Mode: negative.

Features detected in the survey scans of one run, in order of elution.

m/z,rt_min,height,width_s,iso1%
983.551,12.69,2.1e1,10,-
117.928,12.69,1.9e1,34,-
826.457,12.69,4.1e0,10,-
158.892,12.70,1.6e1,12,-
202.892,12.70,1.1e1,23,-
270.861,12.70,9.1e0,5,-
104.929,12.70,5.1e0,10,-
143.891,12.72,1.1e1,8,-
136.886,12.72,4.1e0,9,-
134.891,12.74,1.1e1,15,-
148.901,12.74,9.1e0,10,-
785.433,12.74,6.1e0,7,-
201.894,12.75,1.0e1,6,-
243.856,12.77,8.4e0,8,-
118.927,12.79,1.7e1,17,-
148.901,12.79,9.1e0,10,-
309.161,12.79,9.1e0,10,-
190.887,12.79,7.8e0,17,-
167.970,12.79,4.1e0,8,-
165.899,12.81,6.3e0,7,-
245.810,12.81,5.1e0,8,-
132.866,12.82,7.1e0,5,-
340.845,12.82,5.1e0,11,-
172.860,12.82,4.7e0,10,-
707.404,12.84,1.7e1,11,-
140.898,12.86,1.4e1,21,-
137.006,12.86,1.3e1,19,-
146.899,12.89,2.1e1,9,-
486.275,12.89,1.9e1,12,-
112.985,12.89,1.6e1,42,-
181.890,12.89,7.1e0,14,-
318.758,12.89,5.9e0,8,-
174.860,12.91,1.5e1,14,-
791.418,12.91,5.8e0,4,-
142.888,12.92,1.9e1,7,-
176.860,12.92,1.6e1,13,-
143.896,12.94,1.3e1,9,-
270.861,12.94,8.1e0,7,-
794.475,12.96,6.1e0,8,-
445.223,12.96,6.1e0,13,-
104.934,12.96,4.1e0,10,-
101.965,12.98,9.1e0,10,-
161.897,12.99,2.0e1,7,-
791.459,13.01,1.8e1,10,-
178.839,13.01,1.5e1,7,-
252.825,13.01,3.0e0,8,-
148.902,13.03,1.0e1,6,-
821.480,13.03,5.1e0,8,-
101.934,13.04,7.4e0,5,-
146.896,13.06,1.9e1,12,-
134.895,13.06,1.5e1,15,-
847.485,13.06,1.4e1,8,-
171.871,13.06,6.1e0,6,-
142.889,13.08,9.9e0,6,-
167.970,13.08,8.1e0,10,-
713.162,13.09,1.0e1,7,-
518.969,13.09,8.1e0,9,-
134.859,13.09,4.1e0,8,-
158.892,13.13,2.0e1,14,-
136.891,13.13,1.2e1,4,-
299.258,13.13,7.1e0,10,-
317.752,13.16,4.1e0,8,-
137.008,13.18,1.7e1,8,-
262.815,13.18,1.6e1,22,-
140.897,13.18,1.3e1,26,-
869.505,13.20,1.9e1,15,-
123.898,13.20,8.2e0,9,-
258.815,13.20,7.1e0,7,-
114.933,13.23,1.9e1,15,-
518.960,13.23,1.6e1,14,-
143.897,13.23,1.4e1,16,-
1000.562,13.23,1.4e1,13,-
145.896,13.23,8.1e0,6,-
154.943,13.23,6.1e0,13,-
670.250,13.25,7.1e0,13,-
637.141,13.25,5.1e0,10,-
158.894,13.26,2.0e1,8,-
754.393,13.28,1.1e1,8,-
1001.580,13.28,8.7e0,11,-
826.520,13.28,8.1e0,9,-
811.503,13.30,8.1e0,7,-
325.179,13.30,5.1e0,13,-
174.857,13.32,1.5e1,12,-
481.248,13.33,1.6e1,15,-
486.270,13.33,9.1e0,8,-
101.969,13.33,7.1e0,13,-
114.936,13.35,1.3e1,10,-
381.238,13.35,5.1e0,6,-
886.533,13.37,8.8e0,10,-
129.932,13.37,4.1e0,9,-
655.284,13.40,7.1e0,9,-
270.862,13.42,1.2e1,12,-
293.175,13.42,7.0e0,11,-
256.818,13.43,1.4e1,6,-
201.893,13.43,1.3e1,7,-
134.892,13.43,1.0e1,11,-
670.240,13.43,8.1e0,7,-
653.249,13.45,1.2e1,14,-
102.961,13.45,6.1e0,7,-
340.854,13.45,4.1e0,6,-
137.006,13.47,9.8e0,16,-
161.894,13.49,2.0e1,12,-
113.926,13.49,9.1e0,11,-
245.809,13.49,6.1e0,6,-
188.880,13.49,6.1e0,9,-
198.892,13.50,1.2e1,12,-
1015.583,13.50,5.1e0,6,-
123.901,13.52,1.0e1,29,-
156.894,13.54,2.0e1,13,-
260.814,13.54,1.2e1,11,-
144.923,13.55,1.2e1,14,-
244.856,13.55,6.9e0,10,-
199.848,13.57,9.1e0,10,-
793.463,13.57,5.1e0,11,-
137.010,13.59,1.0e1,9,-
145.896,13.59,9.1e0,13,-
136.893,13.59,8.2e0,9,-
134.896,13.60,1.4e1,10,-
140.899,13.60,1.1e1,8,-
140.895,13.62,1.1e1,11,-
158.938,13.62,7.1e0,10,-
154.939,13.62,5.3e0,5,-
1002.251,13.62,4.1e0,7,-
125.927,13.64,1.0e1,8,-
134.891,13.67,1.5e1,4,-
311.162,13.67,1.5e1,14,-
926.210,13.67,6.1e0,8,-
136.889,13.67,5.7e0,5,-
146.900,13.69,2.1e1,10,-
118.926,13.69,1.8e1,43,-
113.927,13.69,9.1e0,9,-
714.163,13.69,6.1e0,12,-
101.932,13.71,9.1e0,12,-
169.881,13.71,7.8e0,6,-
671.270,13.71,4.1e0,12,-
809.503,13.72,1.9e1,5,-
201.889,13.74,1.1e1,6,-
270.862,13.74,6.1e0,10,-
148.898,13.76,9.1e0,19,-
245.812,13.76,4.1e0,7,-
145.898,13.77,7.1e0,14,-
135.893,13.77,4.1e0,13,-
158.896,13.79,2.1e1,11,-
176.858,13.81,1.2e1,7,-
262.818,13.81,1.1e1,10,-
654.271,13.81,7.6e0,6,-
178.842,13.83,1.3e1,13,-
713.171,13.83,1.2e1,10,-
142.901,13.83,5.1e0,9,-
156.893,13.84,1.9e1,10,-
305.781,13.84,9.1e0,11,-
240.858,13.84,8.6e0,9,-
154.939,13.84,4.1e0,8,-
174.861,13.86,1.9e1,26,-
809.495,13.86,1.0e1,7,-
167.975,13.86,5.1e0,8,-
1029.516,13.88,5.1e0,8,-
1239.230,13.88,3.0e0,8,-
201.886,13.89,1.5e1,4,-
783.428,13.89,8.3e0,8,-
136.896,13.89,7.1e0,12,-
739.404,13.91,1.1e1,5,-
169.876,13.91,8.1e0,4,-
144.889,13.93,2.1e1,7,-
555.285,13.93,4.1e0,7,-
101.934,13.95,1.0e1,9,-
144.922,13.96,1.3e1,20,-
142.878,13.96,1.1e1,8,-
102.963,13.96,5.1e0,7,-
146.899,13.98,2.1e1,8,-
114.936,13.98,1.1e1,21,-
825.490,13.98,9.1e0,12,-
713.177,14.00,1.3e1,13,-
968.548,14.00,1.0e1,7,-
174.859,14.01,1.5e1,24,-
178.846,14.01,1.5e1,7,-
653.253,14.01,1.4e1,11,-
985.550,14.01,1.4e1,6,-
158.891,14.03,2.0e1,36,-
118.926,14.03,1.5e1,8,-
189.850,14.03,6.1e0,5,-
653.241,14.05,1.4e1,17,-
102.931,14.05,6.5e0,5,-
714.180,14.06,1.0e1,21,-
125.898,14.06,6.6e0,7,-
969.532,14.08,2.0e1,5,-
713.167,14.08,1.7e1,9,-
113.922,14.08,8.1e0,8,-
311.163,14.10,6.1e0,8,-
1011.540,14.12,1.1e1,9,-
148.902,14.12,1.0e1,9,-
309.166,14.12,7.1e0,5,-
176.844,14.13,1.6e1,6,-
101.932,14.13,9.1e0,8,-
1085.517,14.15,1.0e1,9,-
143.899,14.17,1.4e1,8,-
184.887,14.17,8.1e0,9,-
835.377,14.18,9.8e0,8,-
145.899,14.18,9.1e0,9,-
136.888,14.18,6.8e0,8,-
